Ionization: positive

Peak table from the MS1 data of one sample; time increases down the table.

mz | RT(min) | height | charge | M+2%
102.095 | 0.05 | 1.6e1 | - | -
135.950 | 0.12 | 1.5e1 | - | -
143.959 | 0.14 | 2.6e1 | - | -
130.970 | 0.16 | 4.2e1 | - | -
113.967 | 0.18 | 5.1e1 | - | -
128.956 | 0.19 | 3.8e1 | - | -
145.934 | 0.19 | 2.7e1 | - | -
117.939 | 0.24 | 2.4e1 | - | -
143.960 | 0.39 | 1.8e1 | - | -
128.953 | 0.41 | 3.3e1 | - | -
117.934 | 0.41 | 2.3e1 | - | -
118.945 | 0.41 | 1.4e1 | - | -
135.948 | 0.41 | 1.7e1 | - | -
102.092 | 0.41 | 1.6e1 | - | -
143.962 | 0.49 | 2.4e1 | - | -
130.972 | 0.52 | 3.3e1 | 1 | -
102.092 | 0.58 | 1.6e1 | - | -
102.094 | 0.59 | 1.6e1 | - | -
128.952 | 0.61 | 2.8e1 | - | -
117.937 | 0.63 | 2.8e1 | - | -
128.955 | 0.67 | 3.3e1 | - | -
145.940 | 0.68 | 1.9e1 | - | -
400.946 | 0.69 | 2.0e1 | - | -
215.919 | 0.70 | 7.7e1 | - | -
296.946 | 0.70 | 6.9e1 | - | -
757.847 | 0.70 | 5.1e1 | - | -
482.871 | 0.70 | 4.3e1 | - | -
497.910 | 0.70 | 4.3e1 | - | -
123.044 | 0.70 | 3.7e1 | - | -
815.786 | 0.70 | 2.0e1 | - | -
336.928 | 0.70 | 1.6e1 | - | -
528.881 | 0.71 | 6.4e1 | - | -
170.069 | 0.71 | 5.6e1 | - | -
754.870 | 0.71 | 5.6e1 | - | -
110.266 | 0.71 | 5.5e1 | - | -
100.027 | 0.71 | 5.4e1 | - | -
442.886 | 0.71 | 5.3e1 | - | -
327.909 | 0.71 | 5.3e1 | - | -
443.886 | 0.71 | 4.9e1 | - | -
298.945 | 0.71 | 3.9e1 | - | -
116.989 | 0.71 | 3.8e1 | - | -
583.898 | 0.71 | 3.7e1 | - | -
115.995 | 0.71 | 3.6e1 | - | -
263.941 | 0.71 | 3.3e1 | - | -
585.893 | 0.71 | 3.3e1 | - | -
149.959 | 0.71 | 3.0e1 | - | -
900.798 | 0.71 | 2.9e1 | - | -
245.027 | 0.71 | 2.8e1 | - | -
273.979 | 0.71 | 2.5e1 | - | -
568.848 | 0.71 | 2.2e1 | - | -
942.804 | 0.71 | 1.8e1 | - | -
267.933 | 0.71 | 1.5e1 | - | -
927.817 | 0.71 | 1.5e1 | - | -
269.955 | 0.72 | 7.3e1 | - | -
450.905 | 0.72 | 5.8e1 | - | -
614.879 | 0.72 | 5.6e1 | - | -
445.841 | 0.72 | 5.2e1 | - | -
481.868 | 0.72 | 4.5e1 | - | -
451.905 | 0.72 | 4.5e1 | - | -
786.821 | 0.72 | 3.9e1 | - | -
105.006 | 0.72 | 3.5e1 | - | -
152.041 | 0.72 | 3.0e1 | - | -
153.037 | 0.72 | 2.8e1 | - | -
914.797 | 0.72 | 1.8e1 | - | -
218.991 | 0.72 | 1.6e1 | - | -
242.005 | 0.73 | 4.6e1 | - | -
117.952 | 0.73 | 4.3e1 | - | -
133.001 | 0.73 | 3.9e1 | - | -
285.901 | 0.73 | 3.8e1 | - | -
454.909 | 0.73 | 3.0e1 | - | -
470.925 | 0.73 | 1.8e1 | - | -
127.029 | 0.74 | 3.5e1 | - | -
207.895 | 0.79 | 6.3e1 | - | -
336.951 | 0.84 | 5.5e1 | - | -
133.064 | 0.85 | 6.6e1 | - | -
149.068 | 0.85 | 7.7e1 | - | -
131.056 | 0.85 | 6.9e1 | - | -
120.068 | 0.85 | 6.1e1 | - | -
176.897 | 0.85 | 3.1e1 | - | -
118.089 | 0.86 | 3.6e1 | - | -
203.056 | 0.86 | 3.4e1 | - | -
312.824 | 0.86 | 2.8e1 | - | -
564.222 | 0.88 | 5.4e1 | - | -
109.029 | 0.92 | 5.1e1 | - | -
115.042 | 0.92 | 4.3e1 | - | -
143.035 | 0.92 | 2.6e1 | - | -
868.278 | 0.93 | 5.8e1 | - | -
259.090 | 0.93 | 5.2e1 | - | -
146.095 | 0.93 | 4.9e1 | - | -
850.274 | 0.93 | 4.7e1 | - | -
712.208 | 0.93 | 4.6e1 | - | -
820.263 | 0.93 | 4.2e1 | - | -
561.232 | 0.93 | 4.2e1 | - | -
189.045 | 0.93 | 3.3e1 | - | -
696.234 | 0.94 | 8.0e1 | - | -
261.042 | 0.94 | 7.7e1 | - | -
514.135 | 0.94 | 7.5e1 | - | -
134.049 | 0.94 | 6.1e1 | - | -
475.184 | 0.94 | 5.8e1 | - | -
322.092 | 0.94 | 5.0e1 | - | -
613.162 | 0.95 | 7.7e1 | - | -
247.052 | 0.95 | 6.2e1 | - | -
448.173 | 0.95 | 6.1e1 | - | -
525.675 | 0.95 | 5.4e1 | - | -
308.093 | 0.95 | 3.2e1 | - | -
577.113 | 0.95 | 2.1e1 | - | -
106.052 | 0.95 | 2.0e1 | - | -
264.029 | 0.96 | 7.5e1 | - | -
1543.367 | 0.96 | 5.9e1 | - | -
799.138 | 0.96 | 5.2e1 | - | -
776.129 | 0.96 | 4.1e1 | - | -
354.109 | 0.96 | 4.0e1 | - | -
1201.253 | 0.96 | 6.0e1 | - | -
805.197 | 0.96 | 5.3e1 | - | -
304.151 | 0.96 | 1.6e1 | - | -
1239.212 | 0.97 | 5.1e1 | - | -
133.065 | 0.97 | 3.9e1 | - | -
837.143 | 0.97 | 2.9e1 | - | -
1240.190 | 0.97 | 2.4e1 | - | -
247.047 | 0.98 | 4.3e1 | - | -
169.015 | 0.98 | 3.3e1 | - | -
625.089 | 0.98 | 2.8e1 | - | -
463.081 | 0.99 | 2.9e1 | - | -
912.029 | 0.99 | 1.7e1 | - | -
105.114 | 0.99 | 1.5e1 | - | -
280.947 | 1.00 | 7.2e1 | - | -
175.121 | 1.00 | 3.3e1 | - | -
457.014 | 1.00 | 2.9e1 | - | -
875.083 | 1.00 | 1.7e1 | - | -
279.047 | 1.01 | 4.3e1 | - | -
102.059 | 1.01 | 3.3e1 | - | -
278.042 | 1.01 | 3.2e1 | - | -
509.037 | 1.01 | 2.2e1 | - | -
189.037 | 1.01 | 1.9e1 | - | -
448.185 | 1.01 | 2.6e1 | - | -
897.109 | 1.01 | 2.3e1 | - | -
806.198 | 1.01 | 1.7e1 | - | -
501.130 | 1.01 | 1.4e1 | - | -
553.058 | 1.02 | 3.5e1 | - | -
463.072 | 1.02 | 3.4e1 | - | -
414.052 | 1.02 | 1.5e1 | - | -
1139.256 | 1.03 | 3.1e1 | - | -
174.895 | 1.03 | 2.7e1 | - | -
776.116 | 1.03 | 2.7e1 | - | -
476.173 | 1.04 | 4.5e1 | - | -
134.047 | 1.04 | 4.2e1 | - | -
123.048 | 1.04 | 3.2e1 | - | -
210.943 | 1.04 | 3.1e1 | - | -
278.034 | 1.04 | 2.0e1 | - | -
514.135 | 1.04 | 1.6e1 | - | -
261.044 | 1.05 | 3.2e1 | - | -
165.057 | 1.05 | 2.6e1 | - | -
738.154 | 1.06 | 4.1e1 | - | -
396.039 | 1.06 | 4.1e1 | - | -
276.000 | 1.07 | 4.5e1 | - | -
247.040 | 1.07 | 3.4e1 | - | -
279.041 | 1.07 | 2.6e1 | - | -
874.085 | 1.07 | 1.9e1 | - | -
230.998 | 1.07 | 3.3e1 | - | -
837.127 | 1.07 | 2.8e1 | - | -
120.071 | 1.07 | 1.4e1 | - | -
219.027 | 1.12 | 1.8e1 | - | -
104.069 | 1.12 | 1.4e1 | - | -
145.053 | 1.12 | 1.7e1 | - | -
143.033 | 1.13 | 1.7e1 | - | -
129.024 | 1.14 | 2.4e1 | - | -
291.019 | 1.14 | 2.1e1 | - | -
277.976 | 1.15 | 4.8e1 | - | -
396.046 | 1.15 | 3.4e1 | - | -
118.090 | 1.15 | 3.1e1 | - | -
133.061 | 1.15 | 2.6e1 | - | -
543.138 | 1.16 | 3.7e1 | - | -
393.990 | 1.17 | 2.6e1 | - | -
334.968 | 1.18 | 1.6e1 | - | -
138.056 | 1.18 | 2.0e1 | - | -
115.044 | 1.18 | 1.9e1 | - | -
150.059 | 1.18 | 1.8e1 | - | -
139.047 | 1.18 | 1.6e1 | - | -
365.117 | 1.19 | 4.5e1 | - | -
463.083 | 1.19 | 1.6e1 | - | -
123.051 | 1.20 | 2.7e1 | - | -
102.054 | 1.20 | 2.5e1 | - | -
495.026 | 1.21 | 2.5e1 | - | -
141.961 | 1.21 | 2.0e1 | - | -
591.095 | 1.21 | 1.6e1 | - | -
363.008 | 1.22 | 4.8e1 | - | -
265.031 | 1.22 | 2.3e1 | - | -
476.175 | 1.22 | 1.7e1 | - | -
275.993 | 1.24 | 3.6e1 | - | -
453.002 | 1.24 | 1.6e1 | - | -
230.993 | 1.25 | 4.3e1 | - | -
365.111 | 1.26 | 4.9e1 | 1 | -
738.160 | 1.26 | 1.6e1 | - | -
102.057 | 1.27 | 1.9e1 | - | -
111.013 | 1.28 | 2.7e1 | - | -
277.105 | 1.29 | 7.6e1 | - | -
396.043 | 1.29 | 4.6e1 | - | -
489.207 | 1.29 | 2.5e1 | - | -
739.167 | 1.29 | 1.6e1 | - | -
174.079 | 1.29 | 2.3e1 | - | -
